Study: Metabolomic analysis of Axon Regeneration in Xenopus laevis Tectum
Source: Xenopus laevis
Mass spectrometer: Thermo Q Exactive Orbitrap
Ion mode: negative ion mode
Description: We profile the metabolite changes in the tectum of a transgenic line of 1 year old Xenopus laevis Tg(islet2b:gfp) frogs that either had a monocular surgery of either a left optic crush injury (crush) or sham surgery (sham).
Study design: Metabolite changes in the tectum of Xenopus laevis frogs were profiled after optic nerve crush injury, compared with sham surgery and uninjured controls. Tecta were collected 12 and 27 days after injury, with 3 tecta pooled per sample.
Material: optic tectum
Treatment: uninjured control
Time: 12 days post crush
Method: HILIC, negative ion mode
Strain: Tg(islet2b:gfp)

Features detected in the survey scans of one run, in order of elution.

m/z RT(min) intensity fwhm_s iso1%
257.8195 0.59 2.7e4 6 -
209.8335 0.59 2.7e4 4 -
230.7663 0.59 2.6e4 4 -
235.9261 0.59 2.4e4 4 -
300.0969 0.59 2.4e4 13 -
246.8051 0.59 2.4e4 14 -
136.9089 0.59 2.3e4 4 -
206.0125 0.59 2.3e4 13 -
234.7615 0.59 2.2e4 4 -
231.9316 0.59 2.2e4 4 -
258.9163 0.59 2.2e4 5 -
126.8800 0.59 2.1e4 6 -
226.8016 0.59 2.0e4 12 -
190.0037 0.59 1.9e4 13 -
314.1127 0.59 1.9e4 13 -
232.1091 0.59 1.9e4 13 -
125.8981 0.59 1.8e4 13 -
326.8305 0.59 1.8e4 4 -
248.8873 0.59 1.8e4 5 -
222.0802 0.59 1.8e4 13 -
185.8653 0.59 1.8e4 4 -
336.8594 0.59 1.7e4 5 -
186.0015 0.59 1.5e4 4 -
180.8131 0.59 1.5e4 4 -
121.0033 0.59 1.5e4 13 -
82.9529 0.59 1.4e4 10 -
108.9345 0.59 1.4e4 5 -
180.8118 0.59 1.4e4 5 -
259.8166 0.59 1.3e4 5 -
146.9651 0.59 1.3e4 7 -
210.8837 0.59 1.3e4 14 -
321.1031 0.59 1.3e4 14 -
128.8772 0.59 1.3e4 6 -
188.9327 0.59 1.2e4 5 -
127.8964 0.59 1.2e4 13 -
182.9881 0.59 1.2e4 14 -
316.9482 0.59 1.2e4 7 -
287.0783 0.59 1.2e4 12 -
174.8643 0.59 1.1e4 5 -
169.8733 0.59 1.1e4 7 -
316.8014 0.59 1.1e4 7 -
238.8583 0.59 1.0e4 13 -
264.9348 0.59 1.0e4 6 -
141.8673 0.59 1.0e4 6 -
258.0468 0.59 1.0e4 13 -
249.0995 0.59 9.8e3 13 -
197.9629 0.59 9.7e3 10 -
277.1309 0.59 9.7e3 9 -
222.8298 0.59 9.6e3 5 -
267.7484 0.59 9.2e3 6 -
368.0844 0.59 9.2e3 12 -
253.7728 0.59 9.0e3 5 -
318.0876 0.59 8.6e3 6 -
197.8895 0.59 8.6e3 5 -
145.9409 0.59 8.6e3 14 -
124.9540 0.59 8.5e3 15 -
84.9500 0.59 8.5e3 5 -
100.9027 0.59 8.3e3 13 -
181.8995 0.59 8.3e3 5 -
279.0560 0.59 8.2e3 5 -
144.9226 0.59 8.2e3 4 -
236.0808 0.59 7.9e3 5 -
263.1153 0.59 7.4e3 14 -
165.9023 0.59 7.0e3 12 -
224.8269 0.59 6.6e3 5 -
119.9460 0.59 6.6e3 13 -
163.9849 0.59 6.6e3 13 -
308.7699 0.59 6.5e3 10 -
409.1920 0.59 6.4e3 9 -
225.8972 0.59 6.4e3 6 -
182.8100 0.59 6.3e3 7 -
215.8683 0.59 6.3e3 10 -
139.0010 0.62 2.1e5 5 -
80.9736 0.62 1.7e5 4 -
186.1032 0.62 9.1e4 7 -
386.0751 0.62 8.3e4 13 15
193.8151 0.62 7.3e4 8 -
168.9887 0.62 7.2e4 13 -
138.0047 0.62 5.2e4 7 -
173.0845 0.62 4.9e4 5 -
298.9432 0.62 4.7e4 5 -
194.9882 0.62 3.9e4 15 -
169.8328 0.62 3.4e4 15 -
172.0915 0.62 2.5e4 4 -
118.0036 0.62 2.4e4 13 -
418.0813 0.62 2.1e4 13 -
218.8170 0.62 2.1e4 6 -
172.0925 0.62 1.5e4 6 -
112.9866 0.62 1.5e4 5 -
91.0007 0.62 1.3e4 6 -
181.8603 0.62 1.2e4 8 -
187.8938 0.62 1.1e4 15 -
179.8633 0.62 1.0e4 14 -
248.8025 0.62 8.0e3 6 -
200.8714 0.62 7.6e3 13 -
408.1796 0.62 6.7e3 15 -
113.0016 0.62 6.7e3 5 -
167.0048 0.62 6.3e3 5 -
112.9869 0.64 1.5e4 7 -
595.3262 0.64 7.3e3 6 -
112.9877 0.64 6.8e3 7 -
489.2781 0.64 6.5e3 4 -
264.0086 0.66 1.2e4 3 -
148.9516 0.67 2.0e4 9 -
293.1795 0.67 9.2e3 4 -
224.9825 0.67 8.6e3 6 -
438.2435 0.67 6.2e3 9 -
265.1481 0.69 7.9e4 5 13
211.0179 0.69 8.4e3 4 -
178.8798 0.73 5.4e4 9 -
325.1845 0.73 4.3e4 5 18
162.9816 0.73 3.9e4 5 -
186.1030 0.73 2.4e4 3 -
135.9700 0.73 2.3e4 5 -
311.1689 0.73 1.8e4 7 15
339.2001 0.73 1.1e4 7 -
224.9708 0.73 9.5e3 4 -
182.9962 0.73 8.9e3 3 -
208.0643 0.74 1.5e5 4 10
136.8610 0.74 8.6e4 5 -
139.0010 0.74 8.3e4 5 3
157.8713 0.74 8.0e4 5 -
138.8592 0.74 5.6e4 4 -
157.8703 0.74 4.4e4 4 -
159.8686 0.74 2.9e4 4 -
214.1346 0.74 2.9e4 5 -
227.7937 0.74 2.6e4 4 -
298.9432 0.74 2.4e4 5 -
200.1188 0.74 1.9e4 4 -
386.0749 0.74 1.7e4 4 -
123.9010 0.74 1.7e4 4 -
144.9909 0.74 1.5e4 6 -
244.8068 0.74 1.5e4 5 -
246.8051 0.74 1.4e4 7 -
594.3225 0.74 1.0e4 5 -
381.1604 0.74 1.0e4 5 -
197.8015 0.74 9.3e3 19 -
297.1531 0.74 8.2e3 7 18
258.9849 0.74 7.4e3 4 -
218.0932 0.76 2.2e5 5 9
80.9736 0.76 1.9e5 4 2
189.8575 0.76 1.7e5 4 -
92.0058 0.76 7.9e4 4 -
190.9280 0.76 7.7e4 4 -
235.0836 0.76 6.9e4 5 10
164.0040 0.76 5.5e4 5 -
190.9999 0.76 4.5e4 6 -
230.7661 0.76 4.0e4 7 -
93.0067 0.76 3.5e4 4 -
180.8991 0.76 3.4e4 4 -
180.9724 0.76 3.1e4 4 -
105.9593 0.76 2.6e4 3 -
214.8797 0.76 2.4e4 4 -
142.8957 0.76 2.2e4 5 -
129.9748 0.76 2.1e4 4 -
87.0022 0.76 2.1e4 4 -
138.0046 0.76 1.8e4 6 -
182.8961 0.76 1.3e4 4 -
255.7706 0.76 1.2e4 4 -
253.7727 0.76 1.2e4 7 -
222.8296 0.76 1.1e4 10 -
146.9377 0.76 1.1e4 4 -
224.8266 0.76 1.0e4 10 -
118.0036 0.76 9.8e3 5 -
98.9056 0.76 9.4e3 4 -
188.8609 0.76 9.1e3 4 -
216.8767 0.76 7.0e3 9 -
121.0033 0.76 6.3e3 5 -
287.7467 0.78 1.8e4 5 -
316.7392 0.78 1.2e4 4 -
126.9040 0.78 1.1e4 4 -
199.8094 0.78 6.4e3 7 -
291.7408 0.78 6.4e3 5 -
289.7438 0.80 2.0e4 5 -
241.7578 0.80 1.7e4 9 -
243.7552 0.80 1.4e4 32 -
199.7991 0.80 8.7e3 10 -
158.8459 0.81 6.6e4 7 -
226.9782 0.81 3.1e4 12 -
239.7602 0.81 1.4e4 14 -
234.7614 0.83 3.4e4 5 -
136.8621 0.85 2.2e5 4 -
80.9736 0.85 1.3e5 4 -
157.8715 0.85 6.2e4 7 -
232.7637 0.85 4.9e4 5 -
138.8592 0.85 3.5e4 7 -
191.8546 0.85 2.3e4 5 -
159.8686 0.85 2.2e4 6 -
180.8780 0.85 2.1e4 10 -
128.9585 0.85 2.0e4 3 -
236.7588 0.85 1.2e4 5 -
255.7706 0.85 1.1e4 4 -
253.7727 0.85 1.1e4 4 -
168.8746 0.85 9.0e3 3 -
177.8441 0.85 8.5e3 10 -
170.8701 0.87 1.7e5 4 -
207.8363 0.87 1.4e5 6 3
158.8459 0.87 1.3e5 5 -
172.8672 0.87 1.2e5 4 -
180.8991 0.87 5.6e4 4 -
148.0065 0.87 5.2e4 8 -
180.9725 0.87 5.1e4 4 -
126.8800 0.87 3.4e4 4 -
190.9999 0.87 3.3e4 7 -
187.0414 0.87 3.1e4 8 8
220.8140 0.87 3.1e4 6 -
129.9748 0.87 2.8e4 4 -
146.9377 0.87 2.8e4 4 -
174.8643 0.87 2.2e4 4 -
189.9311 0.87 2.1e4 4 -
182.8961 0.87 1.9e4 4 -
128.8771 0.87 1.8e4 4 -
258.9161 0.87 1.6e4 4 -
316.9482 0.87 1.6e4 4 -
183.8477 0.87 1.4e4 4 -
336.8593 0.87 1.3e4 5 -
146.9651 0.87 1.3e4 6 -
326.8302 0.87 1.2e4 4 -
142.8957 0.87 1.1e4 5 -
196.9466 0.87 9.4e3 4 -
247.8098 0.87 9.3e3 5 -
141.8671 0.87 8.6e3 6 -
235.9260 0.87 8.5e3 5 -
169.8733 0.87 8.1e3 4 -
171.8704 0.87 8.0e3 4 -
192.9284 0.87 7.8e3 4 -
203.8440 0.87 7.7e3 9 -
163.8461 0.87 7.1e3 5 -
161.8491 0.87 6.9e3 4 -
264.9347 0.87 6.8e3 4 -
197.8893 0.87 6.5e3 5 -
179.9021 0.87 6.5e3 4 -
318.7375 0.94 7.4e3 17 -
224.8032 1.01 2.1e5 16 -
158.8459 1.01 2.0e5 8 -
207.8364 1.01 2.0e5 8 2
205.8393 1.01 2.0e5 8 -
170.8702 1.01 1.6e5 4 -
80.9736 1.01 1.2e5 4 -
190.9280 1.01 1.2e5 4 -
172.8672 1.01 1.1e5 4 -
226.8014 1.01 9.5e4 13 -
166.8324 1.01 8.8e4 8 -
139.0010 1.01 7.1e4 5 -
92.0058 1.01 6.0e4 4 -
191.0000 1.01 5.6e4 19 -
68.9944 1.01 5.3e4 4 -
82.9707 1.01 5.2e4 4 -
180.8990 1.01 5.2e4 4 -
180.9725 1.01 4.9e4 6 -
138.8592 1.01 4.6e4 5 -
221.8003 1.01 4.1e4 6 -
255.8222 1.01 3.5e4 16 -
191.8546 1.01 3.4e4 6 -
186.0015 1.01 3.2e4 6 -
228.7985 1.01 3.0e4 13 -
128.9586 1.01 2.9e4 5 -
135.9700 1.01 2.9e4 10 -
197.8025 1.01 2.8e4 5 -
126.8800 1.01 2.6e4 5 -
189.9311 1.01 2.6e4 5 -
93.0067 1.01 2.6e4 4 -
316.7393 1.01 2.1e4 15 -
107.9927 1.01 2.0e4 4 -
185.8651 1.01 1.9e4 6 -
129.9748 1.01 1.9e4 15 -
146.9378 1.01 1.8e4 8 -
138.0046 1.01 1.7e4 6 -
182.8961 1.01 1.7e4 5 -
258.9161 1.01 1.7e4 5 -
159.8686 1.01 1.5e4 5 -
126.9040 1.01 1.5e4 8 -
222.8111 1.01 1.5e4 7 -
174.8643 1.01 1.4e4 5 -
137.0082 1.01 1.4e4 12 -
231.9316 1.01 1.4e4 8 -
203.8440 1.01 1.4e4 8 -
259.8164 1.01 1.4e4 8 -
248.8871 1.01 1.4e4 5 -
128.8771 1.01 1.3e4 4 -
206.7889 1.01 1.2e4 8 -
168.8748 1.01 1.2e4 4 -
177.8442 1.01 1.2e4 8 -
171.8704 1.01 1.2e4 6 -
199.7996 1.01 1.2e4 17 -
185.8448 1.01 1.1e4 8 -
336.8592 1.01 1.1e4 8 -
204.7912 1.01 1.1e4 8 -
169.8733 1.01 9.9e3 9 -
161.8491 1.01 9.5e3 4 -
136.9088 1.01 8.9e3 5 -
179.9022 1.01 8.7e3 14 -
159.8444 1.01 8.5e3 9 -
179.8413 1.01 8.2e3 8 -
235.9260 1.01 7.7e3 8 -
252.7778 1.01 7.4e3 17 -
196.9466 1.01 7.1e3 9 -
215.8683 1.01 7.1e3 9 -
163.8461 1.01 7.0e3 15 -
208.7861 1.01 7.0e3 8 -
339.2002 1.01 6.9e3 8 -
264.9347 1.01 6.9e3 9 -
157.8623 1.01 6.7e3 8 -
254.7748 1.01 6.6e3 9 -
488.0751 1.01 6.4e3 9 -
257.8193 1.02 3.3e4 9 -
248.9605 1.04 4.1e4 9 -
199.8099 1.04 1.2e4 5 -
490.0720 1.04 7.1e3 9 -
394.8910 1.04 6.9e3 16 -
226.9783 1.08 1.2e5 8 4
203.7986 1.08 3.2e4 8 -
202.8021 1.08 1.1e4 8 -
80.9736 1.09 1.5e5 3 -
190.9280 1.09 8.2e4 5 -
92.0058 1.09 7.0e4 4 -
82.9707 1.09 5.2e4 4 -
68.9944 1.09 3.6e4 4 -
180.8991 1.09 3.1e4 5 -
93.0067 1.09 2.9e4 5 -
112.9823 1.09 2.7e4 6 -
82.9529 1.09 2.4e4 4 -
107.9927 1.09 2.4e4 4 -
84.9500 1.09 8.6e3 4 -
162.8413 1.11 1.1e4 7 -
160.8432 1.13 3.3e4 6 -
212.8841 1.15 1.1e4 4 -
139.0010 1.16 5.7e4 10 -
185.8651 1.16 3.2e4 6 -
197.8026 1.16 2.3e4 14 -
195.8159 1.16 1.7e4 7 -
105.9593 1.16 1.1e4 17 -
82.9529 1.16 7.4e3 7 -
155.8733 1.18 2.1e5 5 -
224.8033 1.18 1.2e5 5 -
226.9782 1.18 1.1e5 7 -
113.9878 1.18 7.4e4 6 -
158.8459 1.18 6.6e4 3 -
138.8592 1.18 4.8e4 7 -
216.8767 1.18 4.8e4 6 -
186.0014 1.18 4.5e4 4 -
230.7662 1.18 3.3e4 4 -
159.8686 1.18 2.6e4 6 -
238.8581 1.18 2.6e4 9 -
240.8552 1.18 2.0e4 4 -
146.9377 1.18 1.9e4 4 -
210.8837 1.18 1.5e4 4 -
275.8243 1.18 1.4e4 26 -
255.7706 1.18 1.3e4 5 -
189.9311 1.18 1.3e4 4 -
253.7727 1.18 1.2e4 4 -
265.8774 1.18 1.2e4 6 -
82.9706 1.18 1.1e4 4 -
180.8780 1.18 8.4e3 7 -
316.8746 1.18 8.3e3 8 -
257.7680 1.18 7.2e3 4 -
235.9260 1.18 7.0e3 4 -
178.8798 1.20 1.6e4 6 -
273.8274 1.20 1.3e4 22 -
195.8067 1.25 1.7e4 21 -
186.8970 1.25 1.1e4 6 -
185.8651 1.27 4.6e4 6 -
107.9927 1.29 2.8e4 5 -
155.8733 1.30 2.0e5 6 -
191.8546 1.30 1.5e5 7 2
221.8003 1.30 1.4e5 4 -
212.8843 1.30 1.3e5 8 -
223.7983 1.30 1.3e5 4 -
224.8033 1.30 9.6e4 9 -
226.9783 1.30 9.4e4 7 5
136.8610 1.30 8.3e4 17 -
68.9944 1.30 7.8e4 13 -
226.8238 1.30 7.4e4 9 -
139.0010 1.30 7.2e4 9 -
157.8716 1.30 7.1e4 8 -
173.0907 1.30 7.0e4 4 -
186.8971 1.30 6.7e4 7 -
190.9279 1.30 6.5e4 6 -
186.0014 1.30 5.1e4 3 -
328.1282 1.30 4.5e4 8 19
157.8703 1.30 4.3e4 9 -
220.8140 1.30 4.1e4 9 -
300.0968 1.30 4.0e4 9 -
138.8592 1.30 3.9e4 4 -
141.8671 1.30 3.7e4 8 -
159.8779 1.30 3.4e4 9 -
314.1126 1.30 2.9e4 9 -
168.8863 1.30 2.6e4 8 -
159.8686 1.30 2.5e4 7 -
265.8775 1.30 2.5e4 3 -
178.8798 1.30 2.2e4 8 -
143.8642 1.30 2.2e4 8 -
161.8749 1.30 2.2e4 8 -
188.8942 1.30 2.0e4 8 -
242.8994 1.30 1.8e4 9 -
292.8965 1.30 1.8e4 7 -
227.7936 1.30 1.8e4 4 -
287.0783 1.30 1.5e4 8 27
122.8929 1.30 1.3e4 7 -
175.9806 1.30 1.3e4 9 -
